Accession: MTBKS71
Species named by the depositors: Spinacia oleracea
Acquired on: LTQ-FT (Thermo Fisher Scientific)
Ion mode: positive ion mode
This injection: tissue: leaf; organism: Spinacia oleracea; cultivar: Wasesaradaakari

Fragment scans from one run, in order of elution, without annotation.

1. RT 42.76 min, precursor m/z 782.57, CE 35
641.45 100
502.49 46
504.45 35
520.37 33
500.59 17
694.91 10
522.42 9
262.06 9
681.11 9
518.31 7
708.32 6
343.30 4
527.62 4
754.35 4
763.88 3
599.50 3

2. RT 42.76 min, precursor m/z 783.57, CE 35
521.41 100
522.16 96
504.28 84
642.53 74
502.39 59
638.01 54
520.34 45
505.46 43
600.40 41
499.95 35
700.77 29
596.03 27
277.25 26
503.56 23
599.64 22
355.48 20
641.25 18
519.58 18
723.22 15
400.38 14
460.39 12
532.42 11
684.50 10
523.37 10

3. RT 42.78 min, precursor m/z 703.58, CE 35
685.29 100
578.50 47
560.38 8
626.22 4

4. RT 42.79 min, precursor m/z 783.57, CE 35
642.56 100
522.30 90
462.13 55
504.39 45
518.45 37
597.78 29
502.24 28
267.83 24
319.30 21
641.62 19
355.05 19
500.59 16
708.50 16
644.58 15
505.58 8
358.28 8
520.00 7
501.38 6

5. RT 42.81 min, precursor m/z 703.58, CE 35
685.54 100
578.52 78
684.84 24
626.47 14
560.43 8
625.86 3
520.32 2

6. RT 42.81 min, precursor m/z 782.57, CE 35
641.36 100
504.32 79
502.38 55
355.46 46
500.28 40
522.19 39
699.46 23
694.00 23
261.99 22
599.33 16
518.49 11
641.96 7
738.95 5
723.36 4
520.15 4
517.84 4
330.57 4
598.34 3

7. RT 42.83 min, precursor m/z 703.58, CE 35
685.38 100
578.48 56
626.27 8
564.69 2

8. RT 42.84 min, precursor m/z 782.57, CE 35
641.38 100
502.44 50
504.39 41
642.80 30
261.97 21
520.46 20
493.47 13
500.41 11
355.28 10
573.44 9
519.86 9
599.34 8
518.09 8
652.11 7
722.52 7
441.16 7
421.38 5
723.45 4
359.48 3
552.48 3
280.21 3
319.29 3
244.95 3
262.95 2
522.57 2

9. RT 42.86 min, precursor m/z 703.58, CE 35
685.37 100
578.57 54
560.36 8
626.22 5
577.82 4
564.55 3

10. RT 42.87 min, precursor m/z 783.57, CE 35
502.43 100
641.46 58
503.84 54
599.48 35
505.42 34
523.20 34
500.18 29
520.38 28
518.15 28
642.66 23
522.36 21
355.21 17
600.19 16
733.00 14
627.46 14
334.27 13
653.44 12
764.20 12
262.22 10
723.51 6
458.17 5
344.17 5
724.58 3
504.60 3

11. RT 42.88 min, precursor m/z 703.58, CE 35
685.33 100
578.42 42
626.19 12
560.65 5
564.59 4
520.68 2

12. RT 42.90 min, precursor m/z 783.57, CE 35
502.42 100
500.44 82
641.38 58
642.61 39
520.54 39
504.49 36
505.23 24
723.46 24
559.05 23
518.44 21
599.44 20
522.41 18
503.37 18
324.24 13
521.79 13
767.54 10
752.46 10
563.45 9
409.39 9
315.19 6
598.63 6
709.47 4
664.21 4
600.56 4

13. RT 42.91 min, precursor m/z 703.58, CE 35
685.43 100
578.40 54
560.31 5
626.17 4

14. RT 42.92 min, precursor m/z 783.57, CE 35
502.23 100
641.52 98
504.42 78
520.36 65
500.28 57
518.12 38
523.20 33
355.20 31
599.50 28
445.33 27
723.58 26
522.38 23
503.38 18
765.49 15
521.39 14
534.07 13
698.70 11
505.67 9
518.75 9
320.47 8
407.16 8
555.18 7
372.09 7
479.39 6
727.63 6
356.38 5
330.23 4

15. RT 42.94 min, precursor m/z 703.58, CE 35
685.32 100
578.54 68
626.40 6
560.43 5
686.13 2

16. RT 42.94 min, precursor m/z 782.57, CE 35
641.42 100
501.88 28
504.13 24
355.38 23
764.21 15
584.38 13
522.47 11
500.27 11
723.22 9
520.38 8
722.22 8
599.63 8
269.37 5
524.60 4
439.47 4
577.87 3
648.84 3
263.28 2

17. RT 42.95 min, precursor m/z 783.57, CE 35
642.54 100
502.51 84
500.49 56
641.73 45
503.25 37
501.41 30
519.10 27
521.54 27
518.16 24
765.96 24
504.18 23
523.27 14
694.30 13
319.43 12
598.52 12
671.32 11
600.55 11
455.02 10
723.85 10
355.56 9
616.39 8
262.18 8
505.33 7
520.47 5
335.30 4
445.23 4

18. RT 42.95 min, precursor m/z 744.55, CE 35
603.41 100

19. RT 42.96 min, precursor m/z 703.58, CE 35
685.33 100
578.50 65
626.30 6
564.64 5
560.59 4
502.40 3
520.57 3

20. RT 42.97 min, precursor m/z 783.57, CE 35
500.48 100
642.53 87
502.35 74
503.39 69
518.61 57
520.28 56
505.54 48
599.50 40
501.45 39
522.32 36
504.30 34
641.46 27
600.37 25
723.51 21
684.45 20
740.49 19
703.54 18
724.63 16
443.32 14
478.45 12
604.19 11
638.28 11
445.38 9
523.84 9
335.28 8
611.39 7
765.18 6
628.21 6
523.13 5
441.97 5
746.73 4

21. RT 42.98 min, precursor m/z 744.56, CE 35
603.41 100

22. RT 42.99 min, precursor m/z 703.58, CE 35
685.35 100
578.50 55
626.34 5
560.41 5
520.36 2

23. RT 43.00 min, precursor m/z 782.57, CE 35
641.39 100
722.41 46
500.37 38
502.30 29
522.24 24
504.44 21
709.01 16
520.44 13
262.09 11
672.23 9
598.77 7
518.34 5
578.67 5
269.26 4
739.34 4
466.02 4
697.22 4
599.55 3

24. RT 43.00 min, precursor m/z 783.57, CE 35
642.41 100
739.34 23
502.74 23
504.49 22
501.76 20
600.38 12
708.38 12
264.02 10
669.68 9
725.24 9
765.65 9
672.38 9
520.30 9
573.10 9
272.97 9
598.61 8
518.47 8
521.50 8
684.15 7
525.58 7
628.07 7
306.38 7
499.89 6
611.61 6
697.58 6
503.42 5
522.61 5
603.53 5
625.54 5
325.35 4
529.53 3
501.03 3

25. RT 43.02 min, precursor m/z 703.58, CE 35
685.39 100
578.51 45
560.36 7
626.54 4
440.53 2

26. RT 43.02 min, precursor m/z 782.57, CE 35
641.37 100
520.44 57
504.31 57
500.58 48
522.36 40
599.42 38
355.40 30
502.33 26
722.50 24
627.84 22
723.69 11
268.90 11
516.39 11
518.01 9
590.51 9
437.13 7
308.85 6
429.22 5

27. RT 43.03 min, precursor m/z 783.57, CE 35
642.51 100
521.18 97
519.48 73
502.39 71
504.31 53
505.20 48
641.28 38
500.24 37
708.87 37
520.42 32
600.59 30
503.27 27
478.31 24
523.48 22
672.63 21
501.32 19
326.17 18
723.49 18
599.82 17
572.26 13
638.37 13
724.63 12
331.64 12
628.46 10
444.47 8
522.33 8

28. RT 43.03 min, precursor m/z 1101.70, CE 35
665.34 100
1083.60 32
647.17 32
485.23 22
1043.43 17
607.25 14
486.18 12
504.22 7
892.41 7
664.72 6
970.46 6
598.36 6
988.39 6
339.24 5
632.23 5
514.28 5
891.23 4
745.26 4
391.21 4
873.43 4
619.25 3
372.20 3
536.19 3
834.32 3
1073.18 3
1042.81 2
875.28 2
1082.91 2

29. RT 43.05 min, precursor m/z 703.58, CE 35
685.32 100
578.53 58
626.24 5
564.74 4
559.83 3
560.55 3
520.68 2
270.56 2

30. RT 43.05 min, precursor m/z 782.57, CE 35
641.49 100
502.16 57
504.29 43
500.28 32
520.30 22
355.28 20
441.45 10
722.39 10
443.38 9
502.77 7
622.62 7
723.17 6
626.21 5
627.63 5
727.46 5
496.27 4

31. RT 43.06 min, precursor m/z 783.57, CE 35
503.35 100
444.51 82
502.10 76
520.31 74
642.32 64
558.57 49
518.44 37
504.46 29
604.68 29
500.37 27
408.07 26
740.21 25
548.78 23
724.75 22
505.25 20
394.23 17
723.37 15
481.37 13
600.40 11
671.22 10
641.39 10
341.60 9
400.65 9
601.61 8
739.34 7
653.60 6

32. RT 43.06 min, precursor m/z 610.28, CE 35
448.16 100
397.21 94
398.23 28
449.26 27
577.22 21
195.21 18
365.19 14
436.14 12
368.18 12
236.19 9
578.27 9
437.12 4
174.08 4
366.22 4
224.23 3
592.24 3
380.13 3
434.29 2
336.22 2
369.24 2
196.18 2
192.21 2
404.24 2

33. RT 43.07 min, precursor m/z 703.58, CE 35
685.33 100
578.42 63
560.52 3
626.30 2

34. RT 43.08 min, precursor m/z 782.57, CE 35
641.44 100
502.29 54
520.51 22
504.14 17
599.52 14
722.60 12
500.36 11
518.22 10
341.25 7
265.12 5
640.10 5
698.43 4
597.51 4
383.96 3
522.58 3
551.43 3

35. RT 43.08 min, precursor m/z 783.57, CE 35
502.33 100
503.49 68
708.92 54
500.52 46
642.68 43
723.48 29
505.29 26
515.27 24
520.33 23
501.30 21
446.48 19
504.36 14
447.09 14
765.23 12
714.92 11
489.36 10
597.46 10
521.28 8
518.50 7
522.12 6
641.38 6
247.48 6
519.29 5
338.46 5

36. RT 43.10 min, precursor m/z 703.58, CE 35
685.34 100
578.44 60
560.52 7
626.40 5
625.79 2

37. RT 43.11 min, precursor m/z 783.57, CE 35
502.32 100
500.28 54
504.39 46
523.55 45
520.27 45
503.32 41
629.15 28
549.19 25
501.49 24
518.48 24
699.93 22
599.35 20
723.36 19
505.47 15
571.45 15
604.39 15
521.40 14
577.35 10
642.63 10
694.71 10
370.30 9
640.74 9
685.72 8
348.22 7
600.33 6
311.62 5
443.36 4

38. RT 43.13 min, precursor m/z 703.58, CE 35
685.31 100
578.38 53
626.33 8
560.53 3

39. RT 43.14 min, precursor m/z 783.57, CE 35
502.32 100
520.33 80
503.51 73
505.35 55
641.54 54
500.33 44
504.53 41
518.38 35
671.63 33
522.44 32
723.56 27
360.43 26
643.30 23
642.47 23
243.07 21
476.39 20
599.10 17
737.42 14
519.59 14
627.48 13
355.17 12
300.12 10
501.60 9
375.58 7

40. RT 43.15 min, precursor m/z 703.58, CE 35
685.26 100
578.54 62
560.29 7
626.32 6
501.98 3
236.55 2
